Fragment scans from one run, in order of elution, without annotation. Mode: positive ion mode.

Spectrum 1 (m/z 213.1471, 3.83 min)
105.0329[100%] / 213.1443[29%] / 123.0437[26%] / 135.1166[21%] / 106.0355[17%] /
149.0588[15%] / 195.1029[11%] / 177.0891[9%] / 141.0970[9%] / 152.1156[9%] /
135.0813[8%] / 99.0777[8%] / 169.1254[8%] / 83.9967[7%]

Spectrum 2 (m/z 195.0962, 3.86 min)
105.0335[100%] / 123.0448[12%] / 177.0938[7%] / 124.0477[7%] / 106.0357[6%] /
107.0390[6%] / 125.0354[6%] / 137.0921[6%] / 139.0524[4%] / 153.0602[4%] /
172.0806[4%] / 123.1164[4%] / 151.9367[4%] / 175.1140[4%]

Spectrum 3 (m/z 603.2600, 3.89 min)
365.1338[100%] / 366.1344[31%] / 261.1103[16%] / 377.2005[13%] / 395.2272[11%] /
499.2708[11%] / 236.1437[10%] / 243.1486[10%] / 287.1425[10%] / 400.7403[10%] /
149.0926[10%] / 266.1477[10%] / 271.0876[10%] / 105.0363[9%]

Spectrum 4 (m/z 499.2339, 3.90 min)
261.1104[100%] / 262.1080[21%] / 307.1895[15%] / 445.2969[15%] / 263.1313[11%] /
412.1477[11%] / 246.0872[10%] / 296.2083[10%] / 265.1206[10%] / 338.0894[10%] /
217.0625[9%] / 137.0596[9%] / 297.0575[9%] / 496.2611[9%]

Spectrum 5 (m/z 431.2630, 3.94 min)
227.1241[100%] / 228.1265[12%] / 237.1090[7%] / 121.0428[5%] / 158.9714[5%] /
394.2401[5%] / 105.0323[5%] / 238.1126[5%] / 380.0288[5%] / 311.2137[4%] /
331.7441[4%] / 349.1085[4%] / 412.2005[4%] / 95.0527[4%]

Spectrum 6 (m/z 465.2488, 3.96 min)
227.1242[100%] / 261.1089[65%] / 251.1213[12%] / 262.1119[11%] / 228.1267[10%] /
463.2520[7%] / 448.2830[6%] / 199.1525[6%] / 396.4658[6%] / 404.0990[6%] /
420.4925[6%] / 194.9939[5%] / 237.1104[5%] / 354.0292[5%]

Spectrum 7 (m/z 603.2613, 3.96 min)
365.1339[100%] / 366.1364[21%] / 261.1087[18%] / 367.2053[11%] / 367.1482[10%] /
262.1109[9%] / 340.1326[8%] / 125.0654[8%] / 139.0382[8%] / 600.4285[8%] /
95.0856[7%] / 114.0913[7%] / 139.0828[7%] / 263.1111[7%]

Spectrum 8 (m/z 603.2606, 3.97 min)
365.1335[100%] / 366.1388[31%] / 261.1100[23%] / 363.2117[14%] / 107.0879[12%] /
367.1402[10%] / 601.2627[9%] / 214.0385[8%] / 133.0830[7%] / 112.9896[7%] /
198.1548[7%] / 217.0977[7%] / 295.1417[7%] / 347.2718[7%]

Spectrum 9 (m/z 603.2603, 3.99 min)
365.1355[100%] / 261.1102[20%] / 367.1385[13%] / 366.1374[11%] / 526.8793[7%] /
97.0655[7%] / 365.0026[7%] / 536.9856[7%] / 559.3372[7%] / 163.0811[7%] /
123.0834[6%] / 199.1244[6%] / 269.1469[6%] / 391.2101[6%]

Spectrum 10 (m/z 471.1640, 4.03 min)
471.1624[100%] / 261.1071[34%] / 233.0806[16%] / 455.2312[10%] / 181.0517[9%] /
262.1154[8%] / 435.2625[8%] / 373.1763[8%] / 337.2016[7%] / 396.9922[7%] /
397.2577[7%] / 468.2741[7%] / 469.2407[7%] / 137.0699[7%]

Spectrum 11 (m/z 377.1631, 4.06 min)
258.1003[100%] / 259.1057[14%] / 197.0052[13%] / 313.0919[12%] / 178.9974[9%] /
160.9895[7%] / 375.1745[7%] / 295.0912[6%] / 258.1456[6%] / 197.0816[5%] /
215.1278[5%] / 358.1371[5%] / 141.1165[4%] / 206.0843[4%]

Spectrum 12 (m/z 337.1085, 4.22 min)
337.1040[100%] / 335.2207[9%] / 169.0557[8%] / 111.0768[7%] / 113.9936[7%] /
187.0965[7%] / 209.1462[7%] / 310.0398[7%] / 153.1154[6%] / 178.9950[6%] /
285.1228[5%] / 277.1725[4%]

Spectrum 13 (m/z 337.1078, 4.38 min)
337.1042[100%] / 335.1850[16%] / 279.0443[8%] / 328.2804[8%] / 119.0908[7%] /
121.0624[7%] / 258.1073[7%] / 189.0869[7%] / 134.0942[6%] / 305.1997[6%] /
168.1058[5%] / 253.1074[5%] / 303.1643[5%] / 123.0415[5%]

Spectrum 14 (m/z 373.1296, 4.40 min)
373.1270[100%] / 327.0534[16%] / 341.0606[13%] / 315.0890[11%] / 313.7864[10%] /
350.3988[10%] / 153.0187[9%] / 333.0745[9%] / 369.1280[9%] / 125.0554[8%] /
326.0329[8%] / 155.1044[8%] / 299.0541[8%] / 300.0534[8%]

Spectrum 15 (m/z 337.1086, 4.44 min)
337.1043[100%] / 216.1205[8%] / 145.1021[7%] / 145.1284[7%] / 273.9991[6%] /
326.1871[6%] / 224.1347[6%] / 321.1901[6%] / 335.1854[4%] / 335.2203[4%]

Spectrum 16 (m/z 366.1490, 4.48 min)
364.1789[100%] / 243.0992[72%] / 190.0834[67%] / 323.2638[61%] / 341.0902[61%] /
108.0882[58%] / 135.0444[58%] / 187.0611[58%] / 193.1189[58%] / 364.2508[58%] /
127.1081[56%] / 201.0791[56%] / 223.0229[56%] / 343.7133[56%]

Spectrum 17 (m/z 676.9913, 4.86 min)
348.9885[100%] / 350.9867[78%] / 365.1338[37%] / 352.9833[28%] / 337.1017[23%] /
171.0262[20%] / 98.9848[16%] / 329.0086[14%] / 675.3816[13%] / 674.8812[12%] /
252.8166[11%] / 366.1342[11%] / 349.2051[11%] / 129.0725[10%]

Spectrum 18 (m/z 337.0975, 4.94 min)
335.2167[100%] / 297.0610[95%] / 250.9516[57%] / 121.0909[54%] / 301.0907[51%] /
273.2155[41%]

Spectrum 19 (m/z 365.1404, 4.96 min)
363.2034[100%] / 187.1400[71%] / 239.1589[71%] / 233.0744[68%] / 225.2136[65%] /
249.1754[65%] / 345.1228[65%] / 171.0261[62%] / 227.0613[59%] / 262.1220[59%] /
346.2244[59%] / 142.9737[56%] / 175.1458[56%] / 213.0828[56%]

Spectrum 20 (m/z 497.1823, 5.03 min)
497.1782[100%] / 495.3196[13%] / 303.1172[11%] / 100.1195[9%] / 251.1701[9%] /
269.1698[9%] / 385.6735[9%] / 400.8045[9%] / 109.0681[8%] / 463.2209[8%] /
465.2257[8%] / 105.0344[8%] / 256.9747[8%] / 478.1622[8%]

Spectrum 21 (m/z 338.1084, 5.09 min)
338.1078[100%] / 161.9963[33%] / 271.9921[30%] / 157.1044[29%] / 160.8545[28%] /
244.9161[27%] / 141.9746[25%] / 232.9833[25%] / 299.1105[25%] / 257.9892[24%] /
321.3185[24%] / 335.2223[24%]

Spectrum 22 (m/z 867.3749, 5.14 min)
453.1666[100%] / 454.1682[31%] / 455.1677[17%] / 456.1679[7%] / 268.2614[6%] /
455.2693[4%] / 438.2152[3%] / 449.2944[3%] / 237.1533[3%] / 257.1054[3%] /
393.3100[2%] / 203.1113[2%] / 294.9609[2%] / 227.0762[2%]

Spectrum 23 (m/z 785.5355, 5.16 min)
268.2629[100%] / 371.3261[93%] / 372.3289[22%] / 269.2664[17%] / 373.3320[5%] /
270.2672[3%] / 211.2032[3%]

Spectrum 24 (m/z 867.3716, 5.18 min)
453.1669[100%] / 455.1722[21%] / 454.1674[18%] / 438.1902[12%] / 437.1930[11%] /
213.1612[9%] / 393.3801[9%] / 195.1050[8%] / 456.3361[8%] / 463.2338[8%] /
323.1495[8%] / 354.0256[8%] / 450.2499[8%] / 632.9576[8%]

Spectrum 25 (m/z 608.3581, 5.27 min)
365.1344[100%] / 366.1357[38%] / 509.2945[10%] / 110.0587[8%] / 588.3735[8%] /
299.0726[8%] / 329.1347[7%] / 576.3501[7%] / 199.9839[6%] / 203.1254[6%] /
225.0167[6%] / 384.0314[6%] / 109.0930[6%] / 253.1454[6%]

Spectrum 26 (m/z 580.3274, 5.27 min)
337.1043[100%] / 335.2180[50%] / 338.1089[26%] / 337.2294[11%] / 578.3547[9%] /
244.2219[9%] / 336.2160[9%] / 237.1196[8%] / 542.3639[8%] / 291.8381[7%] /
266.2019[6%] / 541.3947[6%] / 187.1128[6%] / 462.9813[6%]

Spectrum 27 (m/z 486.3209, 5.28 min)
244.2257[100%] / 245.2303[18%] / 243.0958[14%] / 266.2076[11%] / 484.2803[9%] /
227.1993[8%] / 226.2130[8%] / 173.0811[6%] / 194.0262[6%] / 137.0992[5%] /
233.1260[5%] / 483.2448[5%] / 123.1133[5%] / 129.0590[5%]

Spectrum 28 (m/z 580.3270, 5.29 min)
337.1031[100%] / 338.1085[23%] / 171.0963[17%] / 261.2181[15%] / 335.2206[14%] /
358.0808[14%] / 336.2178[12%] / 307.1827[11%] / 246.1497[9%] / 304.2106[9%] /
338.2925[8%] / 217.0773[8%] / 311.1785[8%] / 121.0996[7%]

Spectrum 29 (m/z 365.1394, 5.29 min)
365.1359[100%] / 149.1316[11%] / 363.2090[6%] / 236.1011[5%] / 153.1031[4%] /
349.0638[4%] / 250.1145[4%] / 266.2031[4%] / 121.0974[4%] / 157.1068[4%] /
168.9911[4%] / 274.3382[4%] / 243.0973[3%]

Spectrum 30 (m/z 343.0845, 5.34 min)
105.0336[100%] / 149.0595[70%] / 343.0822[64%] / 163.0749[40%] / 265.0174[18%] /
283.0251[18%] / 150.0623[17%] / 176.9993[17%] / 106.0355[16%] / 267.0162[16%] /
239.0001[12%] / 195.0121[11%] / 150.9849[11%] / 325.2006[9%]

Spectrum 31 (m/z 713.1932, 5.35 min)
399.0751[100%] / 417.0848[59%] / 400.0797[36%] / 160.9885[24%] / 249.0401[22%] /
215.0224[19%] / 149.0619[19%] / 265.0399[11%] / 197.0101[11%] / 401.0844[11%] /
711.2656[10%] / 397.2420[9%] / 406.3562[9%] / 150.0654[8%]

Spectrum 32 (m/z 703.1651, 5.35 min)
407.0559[100%] / 409.0529[25%] / 149.0579[24%] / 391.0523[24%] / 197.0097[22%] /
389.0501[21%] / 703.1608[15%] / 408.0524[14%] / 215.0190[13%] / 285.0635[11%] /
213.8089[10%] / 349.0862[10%] / 403.6954[9%] / 105.0372[9%]

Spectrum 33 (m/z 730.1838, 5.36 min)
434.0752[100%] / 416.0649[65%] / 149.0592[45%] / 417.0687[27%] / 105.0319[24%] /
435.0824[22%] / 197.0101[20%] / 256.0434[13%] / 285.0664[11%] / 418.0663[10%] /
179.0033[10%] / 730.1875[10%] / 209.0536[8%] / 141.1302[8%]

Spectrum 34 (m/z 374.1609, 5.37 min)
149.0590[100%] / 105.0334[17%] / 150.0613[11%] / 315.1217[3%]

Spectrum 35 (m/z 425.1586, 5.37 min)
425.1562[100%] / 149.0594[14%] / 273.0235[10%] / 210.0638[7%] / 277.8866[7%] /
291.0386[7%] / 257.1725[7%] / 229.1604[7%] / 105.0390[6%] / 373.0577[6%] /
219.1358[6%] / 422.2919[6%] / 341.1565[5%] / 407.2710[5%]

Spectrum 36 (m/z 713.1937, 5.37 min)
399.0745[100%] / 400.0806[34%] / 417.0862[34%] / 105.0320[22%] / 401.0732[19%] /
197.0120[17%] / 337.1045[14%] / 149.0572[13%] / 160.9910[13%] / 215.0221[13%] /
694.4101[13%] / 418.0733[12%] / 711.2579[11%] / 405.0270[10%]

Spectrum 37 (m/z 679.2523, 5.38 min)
365.1363[100%] / 337.1068[44%] / 366.1381[31%] / 338.1050[10%] / 381.1367[10%] /
294.8484[9%] / 189.0078[8%] / 677.4106[8%] / 128.0604[7%] / 335.2443[7%] /
173.0263[7%] / 205.0769[7%] / 313.0755[7%] / 459.2288[7%]

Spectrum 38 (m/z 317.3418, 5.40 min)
149.0594[100%] / 105.0337[37%] / 150.0632[18%] / 106.0375[5%] / 279.2279[4%] /
235.8721[3%] / 195.1688[3%] / 152.0716[3%] / 221.1089[3%] / 157.9952[2%] /
280.2345[2%] / 133.9653[2%] / 263.2109[2%] / 297.1262[2%]

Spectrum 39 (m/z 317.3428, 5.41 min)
149.0591[100%] / 105.0340[27%] / 150.0626[21%] / 106.0372[5%] / 151.0646[4%] /
111.1208[4%] / 155.1071[3%] / 155.1455[3%] / 97.0694[3%] / 281.2483[3%] /
109.1013[3%] / 143.9643[3%] / 199.0954[3%] / 181.1601[3%]

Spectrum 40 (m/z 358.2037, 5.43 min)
163.0741[100%] / 105.0337[28%] / 343.1552[10%] / 358.2007[9%] / 164.0766[9%] /
117.0729[6%] / 259.8831[6%] / 91.0541[6%] / 138.1394[6%] / 348.2173[6%] /
227.1301[5%] / 353.1655[5%] / 286.0421[5%] / 328.1794[5%]

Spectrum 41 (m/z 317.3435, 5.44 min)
149.0596[100%] / 105.0344[46%] / 150.0611[31%] / 106.0364[14%] / 281.2493[10%] /
263.2379[10%] / 211.1687[10%] / 275.1112[9%] / 155.1047[9%] / 193.1631[9%] /
221.2361[8%] / 100.0080[8%] / 113.0594[8%] / 139.9658[8%]

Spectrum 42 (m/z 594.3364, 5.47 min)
337.1030[100%] / 311.1262[73%] / 338.1080[18%] / 312.1255[13%] / 142.9380[7%] /
290.1457[7%] / 337.1544[7%] / 339.1081[7%] / 327.1002[6%] / 258.2383[6%] /
337.2411[6%] / 335.2153[6%] / 339.1934[6%] / 289.1441[5%]

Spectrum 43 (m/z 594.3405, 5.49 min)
337.1037[100%] / 311.1226[41%] / 338.1075[16%] / 312.1289[14%] / 339.1136[8%] /
541.3344[7%] / 313.1172[6%] / 337.2339[6%] / 123.1164[5%] / 214.2452[5%] /
142.9380[5%] / 290.1483[4%] / 443.3316[4%] / 143.0807[4%]

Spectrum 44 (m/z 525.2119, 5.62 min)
525.2118[100%] / 165.1239[9%] / 247.2085[9%] / 308.3305[9%] / 467.0847[9%] /
224.1467[8%] / 193.1246[8%] / 334.2186[8%] / 337.2642[8%] / 155.0875[8%] /
172.0861[8%] / 265.1210[8%] / 133.0993[7%] / 456.3448[7%]

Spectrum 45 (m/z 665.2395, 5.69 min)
351.1203[100%] / 337.1032[52%] / 338.1077[15%] / 663.3643[11%] / 352.1257[10%] /
165.0880[10%] / 435.2561[9%] / 453.3256[8%] / 337.2275[8%] / 353.1801[8%] /
365.8313[8%] / 534.5193[8%] / 200.1724[7%] / 280.2313[7%]

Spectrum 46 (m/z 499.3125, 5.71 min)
499.3095[100%] / 184.0707[12%] / 496.3398[9%] / 199.1414[8%] / 493.8797[7%] /
223.1299[7%] / 467.2564[7%] / 223.0587[7%] / 245.1340[7%] / 266.1105[7%] /
336.7640[7%] / 361.1916[7%] / 185.0757[6%] / 139.0782[6%]

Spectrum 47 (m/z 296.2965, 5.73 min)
296.2932[100%] / 275.2488[13%] / 257.2473[10%] / 241.1935[8%] / 135.1161[8%] /
271.1272[7%] / 221.1475[7%] / 279.2271[7%] / 245.0842[7%] / 133.0992[6%] /
144.0193[6%] / 198.1578[6%] / 261.1444[6%] / 293.1540[6%]

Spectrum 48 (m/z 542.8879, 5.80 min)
542.8875[100%] / 540.4132[61%] / 540.9109[52%] / 532.9032[28%] / 532.3913[20%] /
533.3966[17%] / 541.3550[15%] / 525.3470[13%] / 262.2249[11%] / 346.7868[11%] /
531.9010[11%] / 534.7626[11%] / 489.3548[10%] / 268.1627[10%]

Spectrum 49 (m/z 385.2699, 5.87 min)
385.2671[100%] / 141.0912[15%] / 187.0911[8%] / 282.9838[7%] / 95.0837[6%] /
343.1335[6%] / 309.1548[6%] / 115.0511[6%] / 117.0687[6%] / 183.1180[6%] /
182.1219[5%]

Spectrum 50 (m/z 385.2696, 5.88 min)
385.2659[100%] / 182.1138[24%] / 183.1202[7%] / 256.1276[7%] / 123.1209[6%] /
131.0838[6%] / 195.0827[6%] / 289.2151[6%] / 327.2330[6%] / 353.2478[6%] /
367.3005[6%] / 275.1952[6%] / 162.1001[5%] / 368.0740[5%]

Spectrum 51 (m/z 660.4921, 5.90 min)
660.4883[100%] / 643.4640[38%] / 644.4724[21%] / 365.1337[20%] / 229.2131[13%] /
273.2419[9%] / 317.2649[8%] / 133.0852[7%] / 117.0886[7%] / 177.1096[7%] /
414.0632[6%] / 306.7577[6%] / 314.7555[6%] / 617.4127[6%]

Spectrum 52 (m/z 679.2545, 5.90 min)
337.1033[100%] / 365.1363[60%] / 366.1405[24%] / 338.1080[15%] / 105.0323[10%] /
339.1060[8%] / 230.1695[6%] / 194.1618[6%] / 367.2356[6%] / 494.2593[6%] /
547.4064[6%] / 551.3021[6%] / 601.2957[6%] / 337.1658[5%]

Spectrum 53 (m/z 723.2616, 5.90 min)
381.1072[100%] / 385.2663[59%] / 382.1136[19%] / 383.1099[14%] / 385.2205[13%] /
196.0949[10%] / 133.0877[7%] / 195.1216[6%] / 382.6805[6%] / 245.0653[6%] /
153.1326[6%] / 213.1117[6%] / 311.8522[5%] / 316.1503[5%]

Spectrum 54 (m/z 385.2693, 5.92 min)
385.2649[100%] / 196.0945[52%] / 138.0886[27%] / 109.0639[5%] / 355.1523[5%] /
368.3948[5%] / 133.0831[5%] / 138.9984[5%] / 156.0967[4%] / 135.0837[4%] /
155.1394[4%] / 197.0963[4%] / 273.0095[4%] / 325.1395[4%]

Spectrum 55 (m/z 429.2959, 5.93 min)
429.2921[100%] / 367.1441[17%] / 182.1134[13%] / 385.1551[9%] / 141.0924[7%] /
137.1318[7%] / 119.0822[7%] / 282.1850[7%] / 391.3164[7%] / 397.2838[7%] /
131.0861[6%] / 370.1524[6%] / 349.1310[5%] / 362.1897[5%]

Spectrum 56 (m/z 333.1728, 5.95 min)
149.0592[100%] / 253.2128[20%] / 105.0341[15%] / 206.1232[10%] / 253.1203[8%] /
113.1060[7%] / 161.9989[7%] / 213.1671[7%] / 319.1342[7%] / 198.9984[7%] /
150.0582[6%] / 150.0752[6%] / 306.2185[6%] / 237.2484[6%]

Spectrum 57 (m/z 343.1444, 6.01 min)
163.0754[100%] / 105.0334[43%] / 164.0782[12%] / 106.0366[4%]

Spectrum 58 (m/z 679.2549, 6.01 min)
365.1343[100%] / 337.1029[63%] / 366.1394[31%] / 337.1945[14%] / 338.1123[14%] /
319.1950[12%] / 143.0022[11%] / 677.3174[11%] / 677.3933[10%] / 105.0364[10%] /
276.1359[10%] / 676.4325[10%] / 309.2687[9%] / 157.0993[9%]

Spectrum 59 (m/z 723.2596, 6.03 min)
381.1091[100%] / 382.1122[25%] / 383.1082[14%] / 210.1156[3%] / 129.0658[3%] /
251.0337[3%] / 235.0881[3%] / 283.1678[3%] / 314.0930[3%] / 394.7062[3%] /
405.2190[3%] / 414.2092[3%] / 457.4751[3%] / 173.0969[3%]

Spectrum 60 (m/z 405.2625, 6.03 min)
405.2614[100%] / 163.0742[38%] / 164.0800[23%] / 105.0369[16%] / 365.1346[15%] /
114.1019[10%] / 244.0799[9%] / 106.0366[9%] / 223.0705[9%] / 243.0569[9%] /
345.2596[8%] / 366.1300[7%]

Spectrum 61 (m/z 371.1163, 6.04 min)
163.0750[100%] / 105.0326[80%] / 371.1141[57%] / 164.0794[11%] / 106.0368[9%] /
191.0096[8%] / 309.0901[8%] / 369.1470[7%] / 295.0517[7%] / 313.0614[6%] /
369.1158[6%] / 237.0029[5%] / 150.9850[4%] / 189.1144[4%]

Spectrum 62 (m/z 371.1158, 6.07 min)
105.0332[100%] / 163.0749[91%] / 371.1128[49%] / 164.0792[29%] / 309.0981[22%] /
310.0948[12%] / 369.1125[12%] / 368.1449[11%] / 164.9910[11%] / 311.0525[10%] /
293.0398[9%] / 295.0409[9%] / 359.0373[9%] / 353.2685[8%]

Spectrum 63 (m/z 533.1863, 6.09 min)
362.1279[100%] / 503.1377[33%] / 105.0335[19%] / 399.1102[16%] / 363.1318[13%] /
381.1001[13%] / 163.0737[10%] / 504.1436[8%] / 521.1485[8%] / 400.1113[6%] /
164.0782[6%] / 382.1036[4%] / 215.0232[4%] / 319.0450[4%]

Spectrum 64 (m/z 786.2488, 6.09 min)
444.0964[100%] / 462.1054[81%] / 463.1125[33%] / 445.1010[25%] / 197.0124[15%] /
163.0791[13%] / 786.2457[13%] / 105.0329[12%] / 340.0722[11%] / 464.1164[11%] /
179.0030[11%] / 468.4478[11%] / 381.0974[10%] / 434.2200[10%]

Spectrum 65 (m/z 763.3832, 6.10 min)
421.2327[100%] / 422.2354[18%] / 365.1358[16%] / 321.1427[6%] / 146.9799[6%] /
221.0545[4%] / 423.2374[4%] / 366.1401[3%] / 435.0899[3%]

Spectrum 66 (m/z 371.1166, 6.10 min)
163.0757[100%] / 105.0332[93%] / 371.1137[87%] / 368.1416[14%] / 293.0325[12%] /
369.1450[12%] / 311.0946[11%] / 283.1445[10%] / 310.0966[10%] / 309.0942[9%] /
165.0013[9%] / 330.2793[9%] / 132.9722[8%] / 176.0073[8%]

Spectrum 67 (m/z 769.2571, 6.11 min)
427.1078[100%] / 428.1117[46%] / 422.2337[37%] / 445.1186[37%] / 423.2365[29%] /
105.0323[25%] / 179.0013[18%] / 197.0089[17%] / 160.9890[17%] / 163.0724[17%] /
429.1158[16%] / 381.1046[15%] / 323.0854[13%] / 365.1323[12%]

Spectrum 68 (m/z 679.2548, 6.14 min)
365.1355[100%] / 337.1047[34%] / 366.1398[28%] / 338.1109[10%] / 344.1594[5%] /
319.1947[5%] / 337.2001[5%] / 305.1824[4%] / 335.2118[4%] / 485.2317[4%] /
599.1381[4%] / 171.0963[4%] / 367.1434[4%] / 585.3246[4%]

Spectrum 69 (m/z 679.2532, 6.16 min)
365.1356[100%] / 337.1003[34%] / 366.1404[23%] / 283.2647[10%] / 338.1075[8%] /
367.1411[8%] / 168.1032[6%] / 273.2231[6%] / 339.1078[6%] / 602.2127[6%] /
403.2401[6%] / 421.2551[5%] / 598.3256[5%] / 93.0647[5%]

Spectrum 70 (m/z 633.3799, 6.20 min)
335.1223[100%] / 336.1290[24%] / 337.1031[14%] / 320.2537[13%] / 223.1387[11%] /
276.1623[11%] / 217.1095[11%] / 337.2002[10%] / 476.2423[10%] / 321.2377[10%] /
277.1809[10%] / 360.7909[10%] / 467.2604[10%] / 237.1624[9%]

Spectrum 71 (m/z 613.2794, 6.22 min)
335.1247[100%] / 337.1034[49%] / 301.1388[21%] / 338.1053[17%] / 336.1293[10%] /
303.1436[9%] / 255.2306[9%] / 302.1487[9%] / 381.0218[9%] / 230.1485[8%] /
297.0784[6%] / 511.4910[6%] / 216.1089[6%] / 149.0200[6%]

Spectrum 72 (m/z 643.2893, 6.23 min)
365.1363[100%] / 366.1406[18%] / 459.2750[13%] / 335.1264[8%] / 367.1399[8%] /
255.2295[7%] / 343.2192[6%] / 327.0893[6%] / 365.1966[5%] / 381.2509[5%] /
429.2008[5%] / 193.1632[5%] / 270.1722[5%] / 459.3140[5%]

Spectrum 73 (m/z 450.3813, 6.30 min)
145.1204[100%] / 289.2372[10%] / 146.1228[9%] / 433.3497[7%] / 217.1813[7%] /
434.3548[7%] / 111.1166[6%] / 367.3045[6%] / 430.1156[6%] / 95.0918[5%] /
243.1768[5%] / 249.1064[5%] / 158.9715[5%] / 227.1932[5%]

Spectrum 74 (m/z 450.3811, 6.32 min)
145.1226[100%] / 433.3545[26%] / 146.1263[16%] / 217.1781[11%] / 227.2023[11%] /
434.3700[9%] / 435.3270[9%] / 100.9968[8%] / 241.2184[8%] / 283.1747[8%] /
410.1885[8%] / 340.2282[8%] / 130.0095[7%] / 280.2282[7%]

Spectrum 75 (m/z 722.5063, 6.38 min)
722.5024[100%] / 705.4762[23%] / 380.1527[19%] / 379.1527[15%] / 247.2147[12%] /
365.1364[12%] / 133.0853[9%] / 641.3387[8%] / 189.0133[7%] / 706.4797[7%] /
175.0590[7%] / 373.2420[7%] / 239.1385[7%] / 493.2702[7%]

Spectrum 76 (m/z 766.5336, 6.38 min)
766.5280[100%] / 133.0839[12%] / 247.2111[12%] / 177.1132[11%] / 373.7146[11%] /
155.0974[9%] / 221.1366[9%] / 749.5098[9%] / 107.0531[9%] / 283.2727[9%] /
436.3271[9%] / 606.8277[9%] / 142.0789[8%] / 165.0855[8%]

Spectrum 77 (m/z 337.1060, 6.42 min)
337.1041[100%] / 133.0854[7%] / 319.2015[6%] / 306.0722[6%] / 320.2929[6%] /
140.9979[5%] / 151.0901[5%] / 315.6910[5%] / 335.1234[4%]

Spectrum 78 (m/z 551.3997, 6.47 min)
542.8803[100%] / 473.3426[77%] / 133.0880[67%] / 549.8879[49%] / 543.3860[44%] /
544.8712[41%] / 468.3870[39%] / 539.8918[39%] / 353.2139[35%] / 543.2277[33%] /
474.3517[31%] / 451.3546[30%] / 299.7433[29%] / 546.3478[29%]

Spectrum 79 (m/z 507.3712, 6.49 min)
498.8556[100%] / 507.3683[87%] / 499.3533[38%] / 501.3365[29%] / 505.8680[22%] /
177.1120[15%] / 133.0851[13%] / 221.1365[12%] / 429.3175[12%] / 501.8324[11%] /
423.8091[11%] / 499.8605[10%] / 424.3620[10%] / 502.6573[9%]

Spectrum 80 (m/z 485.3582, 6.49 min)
476.8425[100%] / 485.3539[93%] / 477.3437[40%] / 133.0849[39%] / 479.3181[36%] /
482.4028[22%] / 479.8218[19%] / 477.8434[17%] / 483.4016[14%] / 407.3354[13%] /
475.3376[12%] / 466.3814[11%] / 483.8463[11%] / 141.1151[10%]

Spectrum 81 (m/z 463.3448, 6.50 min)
454.8303[100%] / 463.3401[72%] / 455.3315[51%] / 457.3052[51%] / 455.8305[31%] /
461.8351[22%] / 457.8096[16%] / 362.2198[15%] / 362.7227[12%] / 370.7356[12%] /
177.1116[11%] / 446.3135[11%] / 373.2188[10%] / 243.1449[9%]

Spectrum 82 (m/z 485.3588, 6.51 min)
485.3535[100%] / 476.8422[53%] / 482.4041[29%] / 483.8529[26%] / 477.3423[21%] /
133.0862[19%] / 477.8440[15%] / 221.1356[14%] / 479.3150[14%] / 480.3307[13%] /
483.4111[13%] / 392.7471[12%] / 384.2319[12%] / 465.3741[11%]

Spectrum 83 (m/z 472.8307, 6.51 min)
461.8360[100%] / 472.8275[83%] / 470.3536[61%] / 462.3388[47%] / 470.8484[38%] /
464.3117[35%] / 384.2339[28%] / 464.8104[28%] / 373.2097[27%] / 133.0878[26%] /
465.2881[22%] / 443.2758[22%] / 465.3176[20%] / 370.7327[17%]

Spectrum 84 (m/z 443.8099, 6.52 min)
443.8053[100%] / 435.2937[76%] / 432.8155[75%] / 435.7963[60%] / 433.3158[51%] /
441.3255[35%] / 348.7226[27%] / 177.1110[25%] / 441.8280[21%] / 351.2027[21%] /
433.8169[20%] / 436.3015[20%] / 352.1985[17%] / 436.8002[16%]

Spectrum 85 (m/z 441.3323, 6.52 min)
432.8152[100%] / 435.2931[43%] / 433.8153[31%] / 351.2015[28%] / 433.3142[28%] /
340.2082[26%] / 435.7949[25%] / 315.1728[16%] / 177.1120[15%] / 257.2443[13%] /
133.0862[13%] / 421.3572[13%] / 431.3016[13%] / 424.3038[11%]

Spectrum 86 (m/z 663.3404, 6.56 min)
663.3366[100%] / 543.3868[33%] / 659.5162[20%] / 660.5161[16%] / 239.0802[11%] /
243.1182[8%] / 419.2416[7%] / 544.3974[7%] / 133.0871[7%] / 661.4539[7%] /
562.4052[6%] / 642.4924[6%] / 221.1355[6%] / 193.0376[5%]

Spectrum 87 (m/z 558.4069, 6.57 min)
558.4024[100%] / 549.8931[29%] / 550.3922[19%] / 133.0860[16%] / 552.8718[11%] /
556.4412[9%] / 321.2507[8%] / 102.0658[8%] / 552.3685[8%] / 177.1150[7%] /
289.1629[7%] / 221.1385[6%] / 334.1964[6%] / 163.0760[5%]

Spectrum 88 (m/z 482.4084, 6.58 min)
465.3771[100%] / 283.1755[35%] / 482.4029[24%] / 177.1117[23%] / 466.3812[21%] /
133.0864[17%] / 467.3826[14%] / 384.7408[9%] / 131.0724[8%] / 384.2329[7%] /
183.2112[7%] / 221.1351[7%] / 265.1624[7%] / 284.1754[6%]

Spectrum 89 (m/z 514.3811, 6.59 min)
514.3757[100%] / 505.8628[71%] / 512.4161[31%] / 506.3639[30%] / 506.8630[17%] /
508.3429[17%] / 508.8387[14%] / 133.0861[13%] / 495.3906[12%] / 417.2358[10%] /
406.2458[9%] / 287.1783[8%] / 509.3405[8%] / 406.7554[8%]

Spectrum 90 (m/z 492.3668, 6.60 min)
492.3640[100%] / 483.8496[75%] / 486.3278[44%] / 484.3550[31%] / 392.7470[22%] /
484.8534[17%] / 486.8257[17%] / 133.0849[14%] / 395.2286[13%] / 384.2325[7%] /
487.3371[6%] / 221.1414[6%] / 117.0901[6%] / 177.1112[5%]

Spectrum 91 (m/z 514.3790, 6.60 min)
512.4156[100%] / 495.3882[28%] / 514.3751[26%] / 496.3927[9%] / 505.8621[8%] /
506.3661[7%] / 133.0849[7%] / 508.3410[3%] / 327.2019[3%] / 301.2744[2%] /
117.0934[2%] / 506.8651[2%]

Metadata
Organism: Homo sapiens
Acquired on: maXis
Run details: material: skin swab
Study: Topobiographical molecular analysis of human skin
